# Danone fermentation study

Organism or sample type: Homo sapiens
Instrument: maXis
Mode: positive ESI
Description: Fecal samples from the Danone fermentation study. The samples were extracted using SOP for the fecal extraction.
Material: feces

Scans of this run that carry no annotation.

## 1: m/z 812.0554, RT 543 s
strong (>30%): 87.0453 791.5336 792.0447 792.5354 812.0577
medium (5-30%): 117.0924 158.9595 184.8897 226.9508 337.1080 365.1357 374.2785 612.4343 690.4640 707.4645 727.4851 762.5152 763.0184 763.5047 764.2009 764.2739 764.5220 792.4453 793.0399 795.5445 808.4918 808.5815 809.5706

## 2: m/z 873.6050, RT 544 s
strong (>30%): 873.6044
medium (5-30%): 871.1257 871.5766 871.6282
weak (<5%): 117.0920 158.9630 215.1212 226.9494 273.1952 331.2181 430.9090 447.2938 461.2295 498.9036 533.2523 534.2673 559.5227 563.3875 592.2619 593.2777 594.2840 595.2935 621.4162 680.4639 737.4850 822.5585 822.9107 844.5802 845.0920 845.5634 870.6177

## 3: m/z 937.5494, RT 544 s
strong (>30%): 937.5532
medium (5-30%): 226.9530 807.4175 935.5169 935.5580
weak (<5%): 90.9793 213.1177 298.9747 362.9260 378.8336 430.9158 464.8824 622.2304 634.8577 649.1506 667.2807 678.2892 695.3101 751.3483 765.5742 779.4332 808.4363 809.4248 838.5527 842.4993 852.0779 852.6022 873.5880 882.4847 893.7629 896.8823 910.1026 933.6504 934.6168 935.0250 935.6316

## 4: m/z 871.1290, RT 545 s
strong (>30%): 117.0892 226.9502 389.2498 533.2517 593.2773 871.1317
medium (5-30%): 115.0768 175.1295 186.1265 197.1124 313.1976 331.2121 371.2457 430.9206 445.2809 447.3013 460.2217 505.3332 534.2570 563.3735 592.2705 621.4143 679.4572 680.4622 737.4997 795.5345 796.5424 822.2476 853.5872 867.5724 869.6124

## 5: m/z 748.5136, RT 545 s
strong (>30%): 745.1843 748.5175
medium (5-30%): 117.0898 137.1132 744.8506 745.5178 745.8521 746.0446 746.1772
weak (<5%): 85.0784 157.1208 161.0201 163.0007 164.9247 213.1130 215.1560 226.9466 273.2057 321.2278 352.2483 362.9300 396.9247 429.2754 437.1961 452.3060 679.4498 701.9481 725.1707 725.4808 744.5407 744.6262 744.9075 745.0653 746.5085 746.5443

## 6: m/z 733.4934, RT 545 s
strong (>30%): 733.4958
medium (5-30%): 158.9603 226.9522 233.1714 362.9294 427.2573 690.4801 710.4850 731.0214 731.4853 731.5199 731.5582
weak (<5%): 81.0320 90.9799 158.1249 184.8928 204.0719 221.1482 300.9072 337.1075 422.2368 430.9242 448.3048 461.2505 485.3346 538.7928 566.8951 600.7581 628.1412 631.4854 681.4772 682.4720 689.4222 710.9819 730.5176 731.6306

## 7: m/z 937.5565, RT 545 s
strong (>30%): 937.5474
medium (5-30%): 158.9688 226.9477 779.4464 807.4271 874.1079 933.6257 935.5341
weak (<5%): 184.8853 197.1169 218.9208 284.8289 337.0796 337.1162 365.1872 395.0229 434.9489 583.1767 621.2184 634.8794 695.2846 751.3393 752.3779 765.5843 809.4224 814.5255 825.4352 836.5629 873.6181 881.4755 883.4834 907.6219 932.7050 933.1117 934.6801 935.7307

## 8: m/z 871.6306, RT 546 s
strong (>30%): 871.6304
medium (5-30%): 99.0810 117.0914 175.1343 186.1266 215.1455 226.9490 233.1809 362.9259 389.2515 447.2975 505.3357 533.2606 563.3758 566.8997 592.2729 593.2754 594.2856 621.4201 622.4215 679.4636 737.5089 738.4986 795.5363 853.5972 862.6049 867.5722 868.5694 868.6538 869.6473 870.1176

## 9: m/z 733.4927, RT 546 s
strong (>30%): 733.4922
medium (5-30%): 158.9615 226.9523 710.9965 731.5103
weak (<5%): 90.9760 99.0815 157.1237 177.1210 233.1720 258.1609 351.2281 362.9354 365.1393 399.3145 427.2690 430.9169 488.3408 498.8978 509.7068 689.4529 690.4366 698.9587 710.4975 729.5161 730.0051 730.5673 730.7236 730.8379 731.0179

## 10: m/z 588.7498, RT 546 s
strong (>30%): 81.0337 99.0824 117.0925 157.1035 184.8916 186.1233 226.9532 244.1726 342.2180 389.2546 447.2958 467.3064 503.3196 505.3333 563.3752

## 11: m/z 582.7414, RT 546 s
strong (>30%): 80.9487 81.0315 101.0959 117.0935 157.1032 164.9221 185.1262 186.1238 215.1413 226.9532 228.8174 243.9411 244.1655 280.2650 371.2327 387.2344 389.2515 397.3639 409.2573 438.2853 438.7849 447.2940 466.3050 467.3107 496.3270 525.8743 554.8686 579.5604 580.0357 580.3894 580.7259
medium (5-30%): 229.1356 267.1706 446.2719 575.6869 579.3449

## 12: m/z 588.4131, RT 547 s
strong (>30%): 90.9771 117.0923 175.1336 186.1258 215.1429 273.1843 305.8675 306.2016 331.2164 371.2458 380.2381 389.2502 409.2634 447.2895 505.3342 554.3833 561.3556 563.3797 584.8722 588.4092

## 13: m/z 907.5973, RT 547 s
strong (>30%): 873.6030 874.1077 874.6091
medium (5-30%): 226.9524 872.5920 873.0966 875.1120 875.6333 907.5840
weak (<5%): 903.5912

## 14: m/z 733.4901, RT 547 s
strong (>30%): 733.4910
medium (5-30%): 158.9631 226.9521 430.9103 689.4405 731.0174 731.5276
weak (<5%): 90.9747 99.0833 157.1241 206.1413 235.1534 283.1894 337.1068 362.9298 365.1401 411.2778 421.2519 427.8073 429.2871 453.3398 590.3988 611.4135 679.4819 682.0059 696.3562 698.9586 710.4883 710.9897 729.4982 729.8265 730.5244 730.9296 731.1434 731.4570

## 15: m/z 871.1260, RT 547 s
strong (>30%): 871.1259
medium (5-30%): 117.0923 175.1317 186.1254 213.1093 215.1446 226.9502 233.1753 244.1687 273.1866 331.2257 389.2531 445.2738 447.2931 503.3225 505.3361 506.3378 533.2546 563.3794 593.2816 619.4021 621.4153 622.4295 679.4600 680.4576 737.5010 795.5392 796.5429 853.5811 863.6232 868.5847 869.6205

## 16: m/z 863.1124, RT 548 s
strong (>30%): 117.0923 858.5817 859.0816 859.5821
medium (5-30%): 81.0318 99.0820 101.0952 157.1036 159.1408 175.1319 186.1259 215.1478 226.9530 233.1768 244.1672 265.1865 273.1854 302.2082 331.2278 331.7290 360.2488 389.2479 447.3003 503.3208 505.3331 563.3788 564.3826 621.4122 679.4561 737.4936 795.5490 836.0878 841.9225 853.5819 860.0862 860.5797

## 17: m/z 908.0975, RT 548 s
strong (>30%): 873.6054 874.1039 874.6081
medium (5-30%): 872.5955 873.0931 875.1050
weak (<5%): 226.9515 875.5887 875.6253 908.1074

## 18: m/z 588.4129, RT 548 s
strong (>30%): 81.0323 117.0888 186.1263 206.1379 244.1659 247.1548 247.8289 267.1793 302.2029 331.2130 387.2315 389.2536 409.2651 447.2900 467.3070 496.3304 503.3111 505.3356 525.3618 561.3640 563.3717

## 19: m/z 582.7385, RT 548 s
strong (>30%): 81.0329 117.0907 244.1686 247.8271 282.1992 342.2206 351.2234 409.2637 438.2922 467.3090 579.6460 580.0553 580.3945 580.7202
medium (5-30%): 87.0415 90.9782 247.1606 267.1779 273.1855 302.2017 331.2115 371.2388 380.2401 380.7426 389.2480 390.2497 400.7454 409.7664 447.2968 467.8218 505.3333 579.3953 579.7278 580.1600 580.8467 581.0588

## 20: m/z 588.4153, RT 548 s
strong (>30%): 81.0329 117.0903 175.1336 186.1242 215.1405 247.8302 248.1592 267.1754 371.2385 380.2418 389.2541 409.7662 438.2871 447.2950 467.3134 503.3197 505.3307 563.3737

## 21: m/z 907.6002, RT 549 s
strong (>30%): 873.6062 874.1085 874.6110
medium (5-30%): 872.5959 873.0926 875.1141 903.5868
weak (<5%): 184.8855 226.9514 873.9999 875.6110 905.6363

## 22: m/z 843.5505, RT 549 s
strong (>30%): 843.5577
medium (5-30%): 87.0423 820.5496 840.9157 841.0804 841.2343 841.5825 841.9201
weak (<5%): 101.0992 226.9530 345.1987 457.2925 499.3892 643.4370 690.9719 705.4390 738.4949 769.0433 779.4241 791.5385 792.0415 792.5399 814.5223 821.0675 821.5626 822.0453 822.5641 822.8916 837.3986 839.5389 839.5773 840.2466 840.5720 840.6210 840.9798 841.8248

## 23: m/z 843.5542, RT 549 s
strong (>30%): 841.5794 841.9113 843.5560
medium (5-30%): 820.5511 821.0596 841.0771
weak (<5%): 81.0341 87.0442 101.0972 117.0937 226.9509 362.9227 437.8889 743.5675 764.4949 764.8444 779.4212 791.5396 792.0233 792.0433 792.5402 814.5483 820.3267 821.5547 822.2186 822.5667 822.9014 839.5519 839.9285 840.2684 840.6029 840.6597 840.7405 840.9158 841.2351

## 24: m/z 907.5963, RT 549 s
strong (>30%): 873.6027 874.1075 874.6049
medium (5-30%): 226.9543 872.5928 873.0906 875.1118 875.6133
weak (<5%): 907.5828

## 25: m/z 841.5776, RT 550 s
strong (>30%): 841.5832
medium (5-30%): 87.0448 573.3559 791.5343 797.5511 820.5473 821.0495 821.5617 822.0585 822.5792 822.8854 837.5768 839.5697 839.9223
weak (<5%): 226.9514 363.9104 430.9090 515.3187 554.3754 763.5130 765.4932 769.5437 792.0367 792.5259 798.0508 813.3433 838.4725 838.5308 839.2408

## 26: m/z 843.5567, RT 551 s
strong (>30%): 843.5605
medium (5-30%): 820.5602 841.0776 841.5802 841.9183
weak (<5%): 87.0458 139.0750 229.1470 756.4976 764.2034 764.5179 765.4934 791.5321 792.0326 797.5579 814.5408 821.0545 821.5565 822.0592 822.2357 822.5689 839.5707 839.6205 839.9197 840.2742 840.5319 840.5980 840.9140 841.2414 841.4771 841.7308 841.8364

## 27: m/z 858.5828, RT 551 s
strong (>30%): 858.5826
medium (5-30%): 505.3289 835.5834 836.0815 856.6057
weak (<5%): 117.0905 158.9669 175.1345 184.8870 186.1241 226.9527 233.1754 244.1661 273.1938 291.2178 313.1986 331.2345 389.2528 445.2690 447.2923 563.3757 621.4232 677.4323 679.4573 737.4961 738.5184 778.0483 807.5630 836.5687 837.0743 851.5845 854.5848 855.5745 855.6563 856.1035 856.6548

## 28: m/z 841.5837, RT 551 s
strong (>30%): 820.5576 821.0565 841.5792
medium (5-30%): 81.0322 87.0458 200.1215 203.1260 226.9520 227.1237 233.1780 337.0987 457.2715 531.3121 764.1918 791.5364 792.0411 797.5356 798.0588 821.5555 822.0547 822.5620 837.5716 838.0646 839.5722
weak (<5%): 428.7855 473.2679 501.3273 835.5571 839.1699

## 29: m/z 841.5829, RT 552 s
strong (>30%): 821.0655 841.5822
medium (5-30%): 87.0454 226.9497 362.9366 791.5281 792.0334 793.5278 797.5555 798.0612 820.5576 821.5651 822.0509 822.2305 822.5914 837.5563 838.5756 839.6003 839.9304
weak (<5%): 294.9364 363.9172 430.9156 768.5388

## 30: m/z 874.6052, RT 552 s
strong (>30%): 874.6095
medium (5-30%): 871.6282 872.5977 873.0980
weak (<5%): 117.0912 447.2978 505.3332 563.3792 621.4193 679.4697 737.5031 795.5413 843.5581 844.0609 844.5645 853.5897 871.1320 872.1364

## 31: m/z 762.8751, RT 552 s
strong (>30%): 101.0707 117.0913 226.9508 233.1774 247.8267 267.1773 305.8763 371.2414 409.2714 447.3004 467.3127 496.3277 525.3539 563.3815 583.8954 621.4252 661.4629 677.4500 679.4594 680.4631 737.5049 762.8800

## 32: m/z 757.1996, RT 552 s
strong (>30%): 87.0425 99.0814 101.0963 115.0747 117.0911 157.1212 186.1220 215.1444 226.9526 233.1762 244.1644 247.8385 267.1783 273.1880 337.1092 347.1848 371.2449 380.2500 389.2462 409.2719 438.2951 447.2947 460.9882 467.3186 467.8149 496.3311 496.8373 525.3494 554.3734 612.4072 621.4193 679.4612 734.0087 737.4977 753.5137 755.5276

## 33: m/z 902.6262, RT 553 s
strong (>30%): 873.6022 874.1074 902.6252
medium (5-30%): 226.9500 587.5528 874.6075 899.6265 899.6647 900.6609
weak (<5%): 132.9945 158.9664 175.1345 273.1872 352.7974 362.9329 378.6974 430.9154 503.3053 566.8920 752.5151 815.0435 822.2410 866.5740 866.7857 872.6121 873.0015 873.1168 875.1127 898.6058 898.9368 899.1259 899.2883 899.9624 900.1610 900.3006 901.0511

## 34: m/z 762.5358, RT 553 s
strong (>30%): 99.0821 117.0930 175.1317 226.9485 267.1797 344.9005 362.9260 363.9153 389.2500 409.2698 438.2910 438.7903 447.3059 466.2995 467.3116 505.3272 525.3520 554.8817 583.4014 737.5120 756.8732 758.9474

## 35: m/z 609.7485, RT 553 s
strong (>30%): 609.7507
medium (5-30%): 81.0303 158.9697 244.1663 336.9337 590.0659 590.4022 591.0812 607.4158
weak (<5%): 87.0446 117.0849 149.0230 200.9540 226.9493 247.8279 304.2404 331.2101 337.1024 402.7562 473.9603 588.3771 589.3911 590.7576 607.4560 607.4984

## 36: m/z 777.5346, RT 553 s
strong (>30%): 777.5385
medium (5-30%): 90.9772 226.9504 773.5357 773.8644 775.4542 775.5714
weak (<5%): 101.0721 105.0260 120.9871 158.9612 164.9215 184.8915 351.2133 362.9221 409.2611 472.8920 612.4455 710.5624 758.0229 764.8293 765.3699 773.4961 773.7221 774.1817 774.4420 774.5644 775.0822 775.1191 775.3753 775.6657

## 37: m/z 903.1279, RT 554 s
strong (>30%): 903.1252
medium (5-30%): 587.5497 873.6008 874.1048 874.6028 899.6262 899.6796 900.1356 900.6520 901.1545 901.6131
weak (<5%): 226.9511 362.9301 430.9192 447.2950 448.3239 498.9050 559.5134 566.8907 588.5536 679.4515 764.1917 796.5373 815.5585 872.5962 875.0960 878.5939 898.8080 899.1264 899.2807 899.7678 900.2829 901.0972 901.5209

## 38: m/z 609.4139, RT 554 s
strong (>30%): 609.4123
medium (5-30%): 590.0640 590.3967 590.7349
weak (<5%): 99.0799 184.8939 200.9539 228.8178 247.8323 320.8646 325.2219 337.1043 380.2520 389.2652 589.3758 589.7537 592.8854 607.4451

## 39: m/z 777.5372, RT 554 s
strong (>30%): 777.5353
medium (5-30%): 756.5018 774.2049 774.5536 775.4861 775.5655
weak (<5%): 133.9865 136.0783 151.1350 175.1128 175.1476 184.8895 226.9355 226.9553 241.9645 247.8251 261.1613 294.9395 313.1870 336.1738 337.1095 347.7959 437.7880 527.9240 545.4258 621.1495 705.8605 741.4949 758.7393 773.5545 773.8718 774.3900 775.0536

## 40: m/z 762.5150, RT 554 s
strong (>30%): 762.5163
medium (5-30%): 99.0827 206.1405 226.9531 267.1749 271.1548 273.1865 313.2014 337.1068 344.9055 380.2462 409.2717 447.2917 496.3342 505.3349 525.3431 563.3672 583.9048 612.4202 621.4001 679.4644 737.5099 738.5017 739.5068 757.5269 760.5400
